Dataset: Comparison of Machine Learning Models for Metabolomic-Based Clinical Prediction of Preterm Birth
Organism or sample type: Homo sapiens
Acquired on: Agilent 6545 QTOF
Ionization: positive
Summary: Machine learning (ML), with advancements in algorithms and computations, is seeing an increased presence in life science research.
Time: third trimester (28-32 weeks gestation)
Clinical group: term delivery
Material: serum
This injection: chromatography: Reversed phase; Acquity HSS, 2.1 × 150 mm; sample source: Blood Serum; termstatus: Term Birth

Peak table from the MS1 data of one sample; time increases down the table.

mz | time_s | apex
243.083 | 248 | 2.6e3
345.195 | 248 | 1.0e3
153.090 | 248 | 1.0e3
202.083 | 248 | 8.5e2
203.138 | 249 | 2.6e3
95.049 | 249 | 2.2e3
186.068 | 249 | 1.8e3
371.225 | 249 | 9.8e2
188.067 | 249 | 8.7e2
344.193 | 249 | 5.7e3
141.091 | 249 | 2.3e3
254.137 | 249 | 1.2e3
177.100 | 249 | 1.1e3
307.161 | 249 | 9.6e2
201.109 | 249 | 1.5e3
245.185 | 250 | 4.7e3
189.050 | 250 | 1.5e3
221.127 | 250 | 1.2e3
205.084 | 250 | 2.3e3
446.225 | 250 | 1.1e3
263.138 | 250 | 1.0e3
612.334 | 250 | 8.5e2
257.098 | 250 | 2.3e3
152.036 | 250 | 2.0e3
309.081 | 250 | 9.9e2
753.447 | 250 | 7.8e2
91.054 | 250 | 7.7e2
213.073 | 251 | 2.2e3
172.549 | 251 | 1.1e3
299.108 | 251 | 7.6e2
165.052 | 251 | 8.2e2
372.497 | 251 | 7.9e2
114.128 | 251 | 3.3e3
149.023 | 251 | 1.7e3
223.060 | 251 | 1.5e3
839.449 | 251 | 9.7e2
140.012 | 251 | 9.7e2
509.271 | 251 | 9.5e2
180.065 | 252 | 5.5e3
333.150 | 252 | 5.4e3
202.047 | 252 | 2.6e3
601.318 | 252 | 8.2e2
626.350 | 252 | 2.6e3
224.029 | 252 | 1.8e3
155.012 | 252 | 1.0e3
190.088 | 252 | 1.0e3
218.012 | 252 | 7.6e2
550.259 | 252 | 7.5e2
218.063 | 252 | 1.1e3
778.444 | 252 | 7.9e2
193.143 | 253 | 2.8e3
207.099 | 253 | 2.6e3
197.115 | 253 | 1.9e3
291.167 | 253 | 1.9e3
227.149 | 253 | 1.4e3
116.550 | 253 | 8.4e2
294.085 | 253 | 8.2e2
407.187 | 253 | 3.5e3
270.132 | 253 | 8.6e2
614.780 | 254 | 3.4e3
269.135 | 254 | 3.3e3
362.240 | 254 | 1.7e3
402.862 | 254 | 1.5e3
622.762 | 254 | 1.3e3
123.080 | 254 | 1.2e3
222.148 | 254 | 1.1e3
415.511 | 254 | 3.3e3
287.145 | 254 | 2.5e3
235.094 | 254 | 2.4e3
811.455 | 254 | 2.3e3
625.771 | 254 | 9.7e2
129.091 | 254 | 7.4e2
402.234 | 255 | 5.7e3
311.885 | 255 | 1.6e3
653.367 | 255 | 1.5e3
312.137 | 255 | 1.4e3
521.748 | 255 | 9.2e2
364.221 | 255 | 9.0e2
116.106 | 255 | 8.7e2
751.427 | 255 | 1.7e3
477.229 | 255 | 1.0e3
253.140 | 255 | 9.9e2
765.416 | 255 | 9.8e2
348.150 | 255 | 9.2e2
652.366 | 256 | 4.6e3
463.529 | 256 | 2.0e3
635.350 | 256 | 1.7e3
686.807 | 256 | 1.7e3
705.392 | 256 | 1.6e3
353.490 | 256 | 1.5e3
347.898 | 256 | 1.2e3
950.517 | 256 | 1.0e3
723.402 | 256 | 9.8e2
812.458 | 256 | 9.6e2
668.362 | 256 | 8.2e2
267.120 | 256 | 3.4e3
670.376 | 256 | 2.0e3
450.880 | 256 | 1.2e3
361.151 | 256 | 1.1e3
326.141 | 256 | 8.2e2
361.181 | 256 | 7.8e2
175.073 | 256 | 1.9e3
434.518 | 256 | 1.4e3
643.291 | 256 | 1.2e3
207.062 | 256 | 1.0e3
421.869 | 256 | 7.7e2
153.067 | 257 | 1.0e3
162.127 | 257 | 9.6e2
179.154 | 257 | 9.1e2
233.126 | 257 | 8.1e2
557.293 | 257 | 7.6e2
152.070 | 257 | 2.1e3
267.179 | 257 | 9.6e2
768.847 | 257 | 8.0e2
239.088 | 257 | 5.2e3
177.052 | 257 | 3.3e3
273.130 | 258 | 3.2e3
208.094 | 258 | 1.9e3
109.064 | 258 | 8.9e2
351.131 | 258 | 8.8e2
186.112 | 258 | 7.4e2
227.089 | 258 | 3.5e3
221.078 | 258 | 2.3e3
194.115 | 258 | 1.8e3
712.386 | 258 | 8.4e2
169.086 | 258 | 2.5e3
513.268 | 258 | 7.4e2
234.109 | 259 | 4.5e3
175.034 | 259 | 4.2e3
238.108 | 259 | 1.6e3
254.174 | 259 | 1.3e3
358.242 | 259 | 1.2e3
415.251 | 259 | 8.1e2
275.145 | 259 | 4.7e3
432.278 | 259 | 3.8e3
552.313 | 259 | 1.4e3
202.180 | 259 | 2.1e3
134.059 | 259 | 1.2e3
254.135 | 260 | 1.8e3
560.311 | 260 | 7.4e2
737.418 | 260 | 1.9e3
386.203 | 260 | 1.3e3
229.142 | 260 | 8.8e2
489.222 | 260 | 4.9e3
878.497 | 261 | 5.4e3
861.490 | 261 | 4.8e3
376.655 | 261 | 4.3e3
214.105 | 261 | 3.6e3
211.132 | 261 | 2.8e3
376.906 | 261 | 2.6e3
752.302 | 261 | 1.9e3
755.311 | 261 | 1.6e3
95.049 | 261 | 9.2e2
418.229 | 261 | 8.0e2
507.195 | 261 | 7.7e2
179.067 | 261 | 1.8e3
400.219 | 261 | 1.5e3
496.549 | 261 | 9.7e2
923.526 | 261 | 8.1e2
781.444 | 261 | 1.7e3
154.086 | 262 | 4.6e3
247.140 | 262 | 1.1e3
273.095 | 262 | 1.1e3
816.460 | 262 | 9.4e2
258.136 | 262 | 8.9e2
114.091 | 262 | 2.3e3
166.122 | 262 | 1.0e3
301.125 | 262 | 9.0e2
419.755 | 262 | 8.7e2
242.111 | 262 | 7.9e2
189.050 | 263 | 1.0e3
333.150 | 263 | 1.6e3
764.435 | 263 | 1.4e3
120.055 | 263 | 1.3e3
451.213 | 264 | 2.1e3
497.271 | 264 | 1.9e3
173.107 | 264 | 8.5e2
141.091 | 264 | 8.2e2
293.083 | 264 | 1.7e3
555.301 | 264 | 1.2e3
763.434 | 264 | 3.1e3
377.176 | 264 | 2.6e3
235.070 | 264 | 2.0e3
136.075 | 264 | 1.1e3
161.057 | 264 | 9.3e2
237.068 | 264 | 7.6e2
284.146 | 265 | 2.6e3
283.151 | 265 | 7.4e2
521.255 | 265 | 1.5e3
506.276 | 265 | 1.1e3
739.328 | 265 | 1.0e3
183.101 | 266 | 1.0e3
172.133 | 266 | 1.0e3
497.773 | 266 | 1.0e3
267.170 | 266 | 8.6e2
609.789 | 266 | 7.7e2
303.166 | 266 | 1.2e3
746.419 | 266 | 9.9e2
749.381 | 266 | 9.8e2
255.120 | 267 | 3.3e3
